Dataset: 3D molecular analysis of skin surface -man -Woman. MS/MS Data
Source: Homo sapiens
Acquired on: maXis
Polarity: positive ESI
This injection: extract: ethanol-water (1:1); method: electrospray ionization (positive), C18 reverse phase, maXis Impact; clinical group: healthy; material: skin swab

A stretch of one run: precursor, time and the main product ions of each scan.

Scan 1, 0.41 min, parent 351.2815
strong (>30%): 218.1739 351.2840
medium (5-30%): 94.8990 96.0755 100.0722 102.0890 126.0883 127.1003 142.1194 143.1286 146.0455 149.9992 151.0931 160.1299 167.0358 171.0618 174.9961 176.0877 177.8535 180.9186 183.1040 189.0844 210.9241 238.0014 242.0743 261.1238 266.0313 273.0589 306.8248 321.0476 332.2725
weak (<5%): 124.1073 160.0176 163.0654 166.0855 219.1266

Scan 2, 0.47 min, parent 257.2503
strong (>30%): 106.0989 111.1155 131.0684 135.0812 135.1158 151.0027 163.1392 166.0907 187.9806 194.0394 195.1220 197.0895 202.1193 208.0956 209.0498 209.7870 219.2063 221.0723 231.1229 236.9773 239.1389 240.1555 242.0713 242.1549 243.1333 255.1419 257.2474

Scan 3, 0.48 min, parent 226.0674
strong (>30%): 226.0651
medium (5-30%): 79.9591 98.9565 116.0635 120.0771 121.0821 135.1297 149.0551 154.9853 158.0926 166.0849 167.0899 170.9707 173.8713 178.1244 179.0525 183.9614 186.9479 189.0799 207.0119 209.0963 220.2298 224.1007
weak (<5%): 103.0464 190.8316 211.0977

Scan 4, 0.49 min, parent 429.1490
strong (>30%): 226.0671
medium (5-30%): 134.0423 158.9019 166.0856 225.1177 227.0795 228.0833 229.0431 230.1165 231.1138 239.1389 244.0259 251.1493 267.2696 270.9749 306.7344 319.0257 330.2082 337.1622 364.9610 411.2076 422.3757 425.8674 426.3152 427.1579 429.1508
weak (<5%): 111.0568 265.9211

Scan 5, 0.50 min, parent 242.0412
strong (>30%): 91.0499 103.9696 110.0700 114.0527 116.0699 126.9075 177.0900 177.9438 181.0691 182.0554 195.1473 199.0078 215.0365 222.0943 223.1989 224.9713 231.0986 240.0453
medium (5-30%): 105.9514 127.0690 174.1942 197.1202 201.9014 204.1102 222.0557 240.0907

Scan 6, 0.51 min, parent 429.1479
strong (>30%): 226.0685
medium (5-30%): 128.8410 129.0801 131.8807 165.9753 177.9915 207.8402 213.1264 213.1555 215.1124 216.1176 225.1146 227.0656 228.1196 229.1635 229.2388 253.1274 262.1056 284.1963 286.9471 297.1046 340.1651 341.2487 354.8247 357.2203 360.0354 377.6956 382.1212 384.1311 427.3223
weak (<5%): 339.9926

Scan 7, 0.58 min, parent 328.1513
strong (>30%): 120.0702 328.1539
medium (5-30%): 111.0903 121.0338 125.0936 134.1437 159.0699 172.8990 181.0525 183.1121 188.0269 198.0265 204.0959 215.0598 226.9486 229.0761 255.9913 266.8629 267.0971 267.2695 268.2692 280.7180 283.9682 285.2763 310.0437 310.1383 312.3290 313.1748 326.1956

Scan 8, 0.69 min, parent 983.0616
strong (>30%): 142.9310 156.0748 188.0705 206.0966 564.9423 576.8243 655.1110 677.9728 763.5659 798.8944 813.0520 848.9901 922.0087 945.0076 960.9799
medium (5-30%): 289.9890 376.8258 390.8058 403.8558 454.9293 562.6978 639.8795 820.8729 828.8687 912.4304 922.9921 966.5214

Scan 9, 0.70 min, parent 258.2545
strong (>30%): 83.0401 102.9635 171.0305 177.9437 187.9996 213.0218 217.0342 237.2223 239.1480 243.1335
medium (5-30%): 219.0147 220.0526 240.9053

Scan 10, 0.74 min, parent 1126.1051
strong (>30%): 132.0808 146.0527 147.0452 188.0684 189.0736 205.0932 243.1281 245.0838 437.3144 530.8724 543.9832 731.9727 790.0206 841.8843 922.0071 923.0220 965.1233 983.0102 987.6952
medium (5-30%): 188.1441 206.1022 211.0686 429.0887 453.9407 726.5718 727.3176 801.9174 812.3482 875.9069 915.5704 922.9833 928.3985 962.4421 989.9229 1010.0031 1012.6357

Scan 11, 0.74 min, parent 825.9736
strong (>30%): 825.9623
medium (5-30%): 119.1213 168.0842 230.8777 230.9291 241.0566 252.9247 265.8986 281.9695 285.1598 328.7667 330.9642 337.8931 339.9557 345.1267 357.9125 368.9328 389.7599 399.4527 434.8501 449.9175 521.9146 523.9669 572.4306 583.9329 589.8635 608.8485 616.8044 665.7531 693.9522 694.9695 695.9614 698.9570 702.4443 822.0049 823.6801

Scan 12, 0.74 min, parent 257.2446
strong (>30%): 124.0696 153.1327 200.1942 239.1508 257.2461
medium (5-30%): 112.1183 117.0905 120.0855 153.1647 166.9740 183.0043 193.0122 201.1809 222.9015 223.0442 239.0525 239.0771 240.0073 241.2081 255.0864

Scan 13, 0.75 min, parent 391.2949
strong (>30%): 95.8883 141.0529 142.9333 149.0190 150.0260 169.0375 205.1046 226.0680 229.0369 240.1337 261.1430 276.9926 281.0780 297.0804 300.8757 329.1276 330.8881 333.1254 345.1230 347.1890 371.1914 372.1774 375.3591 389.2072
medium (5-30%): 130.8622 234.9016 243.1343 269.0225 298.8908 337.9370 370.9576 373.0302

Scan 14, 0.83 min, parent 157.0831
strong (>30%): 95.0852 97.9908 99.0198 100.0742 106.9895 109.0629 110.0064 111.0546 112.0720 113.9591 123.0763 128.9513 130.8770 131.0000 141.0860 155.0720 157.0823
medium (5-30%): 95.1337 132.0796

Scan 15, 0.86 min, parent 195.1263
strong (>30%): 98.0578 118.0205 153.0170 174.9935 176.9814 177.0518 192.9819

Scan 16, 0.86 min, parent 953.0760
strong (>30%): 338.3617 458.1907 519.9028 583.9051 705.8823 812.9500 874.0061 887.7557 922.0118 923.0316 924.0445 951.3989
medium (5-30%): 254.1130 434.3151 464.8084 787.1431 862.5541 891.7268 945.6562

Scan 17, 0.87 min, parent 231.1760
strong (>30%): 116.0685 183.1101 229.1539
medium (5-30%): 118.0854 128.9535 148.9798 150.0626 182.0473 184.1098 185.1644 196.1323 211.0937 224.0976 229.1141

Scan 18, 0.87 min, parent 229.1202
strong (>30%): 98.9803 116.0730 118.0854 119.0845 121.0733 128.9807 132.0956 142.9572 144.9581 149.1377 149.9481 151.0418 151.0761 153.0909 158.9621 161.9568 161.9745 183.1112 184.1189 185.1672 186.9560 187.9478 189.9282 191.9935 193.0455 193.1561 211.1113 211.1786 213.1178 213.1555 225.7840 227.0712 227.0821 227.0932 227.1969
medium (5-30%): 145.9301

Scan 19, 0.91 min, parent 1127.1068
strong (>30%): 188.0702 205.0966 922.0007
medium (5-30%): 88.8829 89.9594 118.0595 142.1447 146.0629 159.0951 175.1094 189.0708 206.0967 226.0682 280.9849 290.0060 399.1071 518.3296 565.9505 597.5153 655.8093 678.9528 789.9787 806.9695 884.3914 896.9164 907.0227 912.3705 923.0082 924.0085 936.7370 951.0555 1034.3521 1040.0560 1089.7245
weak (<5%): 147.0598

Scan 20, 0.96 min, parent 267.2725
strong (>30%): 109.0567 111.1092 149.0089 149.0599 166.9098 188.0647 193.0040 201.0004 214.1270 221.1255 226.0023 227.0626 228.9678 229.0551 230.1346 238.0384 241.1557 245.9258 249.1130 251.2376 265.2109
medium (5-30%): 117.9341 221.0338

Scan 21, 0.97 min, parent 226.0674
strong (>30%): 226.0667
medium (5-30%): 118.0854 143.9660 144.9749 149.0089 159.0047 167.9992 168.0637 182.0903 182.9614 182.9883 183.1105 186.9528 187.2310 189.0626 191.9356 207.1322 207.9808 209.1198 210.9213 224.0947
weak (<5%): 171.0462 179.0259 213.8243

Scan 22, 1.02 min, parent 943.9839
strong (>30%): 204.8358 387.9001 482.3161 520.9197 546.1439 600.7934 609.9690 648.1061 735.9465 760.9069 768.0598
medium (5-30%): 536.9423 923.9116

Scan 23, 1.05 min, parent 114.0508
strong (>30%): 105.4399
medium (5-30%): 105.7549

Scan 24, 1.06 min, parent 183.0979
strong (>30%): 183.0993
medium (5-30%): 96.9731 97.9665 97.9889 100.0504 113.9627 114.0527 124.0476 130.8225 135.0720 139.9585 141.9556 146.9899 154.0454 156.0724 165.0649 167.0697 176.9021 181.0736 181.1142
weak (<5%): 141.9953

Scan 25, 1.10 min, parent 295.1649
strong (>30%): 101.0743 160.1339 257.1740 257.2420 277.1231 293.2427
medium (5-30%): 97.0887 112.1079 120.0826 124.9624 141.8530 142.1186 144.0443 161.1350 202.9888 207.9923 227.8880 234.9445 235.0573 237.1979 255.2246 256.2430 259.1052 276.1953 293.0709 293.1697 293.3625

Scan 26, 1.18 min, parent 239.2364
strong (>30%): 109.0921 119.0476 120.0790 132.0911 136.9751 137.0567 159.9699 172.1359 175.1095 177.0715 181.0705 183.1042 194.9831 195.1193 200.9413 205.1949 216.8292 221.0132 223.0949 237.0110 237.0938 237.1214

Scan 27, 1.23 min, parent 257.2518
strong (>30%): 99.1150 109.0963 115.0730 139.1099 141.0861 163.1418 164.9847 171.9088 179.9724 215.0220 237.0080 239.1425 244.1037 257.2482
medium (5-30%): 151.1373

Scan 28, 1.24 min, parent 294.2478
strong (>30%): 160.1314
medium (5-30%): 133.1063 135.8710 140.9490 161.1355 162.1773 168.8515 177.0054 182.0823 183.1068 236.9467 237.2164 249.0440 251.0643 277.1173 279.2397 284.2166

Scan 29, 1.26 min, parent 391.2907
strong (>30%): 118.1482 149.0206 150.0310 167.1002 171.1061 177.0027 195.9792 215.1417 231.1737 232.1709 241.0785 279.1599 303.0720 320.0538 329.2146 331.1781 353.1699 371.1852 372.1740
medium (5-30%): 121.8497 162.0734 259.0635 314.3194 325.1794 357.2092 375.9882 389.1398

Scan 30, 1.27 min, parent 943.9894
strong (>30%): 943.9871
medium (5-30%): 89.8839 283.1440 444.8796 467.9589 522.8475 526.5032 621.9062 626.1864 664.9890 697.0126 698.5528 699.1841 791.0231 849.5590 858.9990 883.6107 893.2850 902.4620 919.3086 927.7994
weak (<5%): 158.0977 498.8801

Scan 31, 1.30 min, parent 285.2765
strong (>30%): 96.0873 97.9397 123.9456 141.0885 166.0882 177.1616 191.1672 198.1134 207.1237 208.1531 225.1066 242.9764 243.2246 244.9439 253.2225 269.2416 283.0905 283.1187 283.2211
medium (5-30%): 125.0893 242.9298 266.7332

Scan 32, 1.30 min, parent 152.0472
strong (>30%): 109.1025 110.0098 135.0072 152.0439

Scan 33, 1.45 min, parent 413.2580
strong (>30%): 208.8456 226.1161 233.0845 253.1085 261.0307 279.1034 283.1272 323.0048 328.9510 337.0782 373.1036 388.2727

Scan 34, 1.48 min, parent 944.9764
strong (>30%): 234.9048 465.4438 549.9595 555.9821 582.9344 607.9067 629.8068 714.7238 762.7747 776.1110 790.8942 802.9554 804.9020 810.3934 855.6368 869.9107 889.3281 933.7429 942.1534

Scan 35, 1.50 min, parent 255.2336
strong (>30%): 91.0480 100.9841 109.0755 117.0842 131.0001 139.1169 177.1616 195.0970 196.1742 197.0728 199.1736 207.0119 214.2523 215.9977 219.2092 235.1672 236.0714 239.0927 239.1420 239.2004 253.1148 253.1560
medium (5-30%): 177.9890 192.1866 235.9185

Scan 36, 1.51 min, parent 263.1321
strong (>30%): 102.0549 124.0165 127.1588 129.0192 132.1094 140.9987 161.0945 162.9233 166.9691 172.0603 177.0001 198.1084 203.0541 220.0764 225.0521 227.0867 229.1215 243.1294 244.1161 244.9626 253.0136 261.1485
medium (5-30%): 165.9447

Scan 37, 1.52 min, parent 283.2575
strong (>30%): 100.9862 149.0527 150.9319 153.0664 164.9873 177.1060 234.9263 240.1464 241.0415 245.0747 247.2353 260.0479 261.2302 263.2508 265.2499 267.2307
medium (5-30%): 215.7522

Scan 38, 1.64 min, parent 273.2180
strong (>30%): 114.0888 127.1273 131.0616 134.9956 137.0054 140.0903 183.0718 184.0559 209.1189 211.1295 213.0750 229.0806 256.1952 257.1357 257.2601 271.0886 271.1551
medium (5-30%): 139.0770 271.2665

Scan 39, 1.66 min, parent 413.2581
strong (>30%): 110.0649 135.1182 225.1028 288.0236 342.6656 368.2454 371.2569 410.2921 410.9091 411.3437 413.2603
medium (5-30%): 211.0861 310.1525 313.3886 319.0364 322.0934 353.2559 378.2992 379.9886 411.7001

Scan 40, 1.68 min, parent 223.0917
strong (>30%): 96.8574 107.0789 109.0463 111.9099 115.0537 141.9548 142.9643 161.9973 170.1156 177.9464 179.0631 186.1188 207.0605 217.8500 221.0811 223.0934
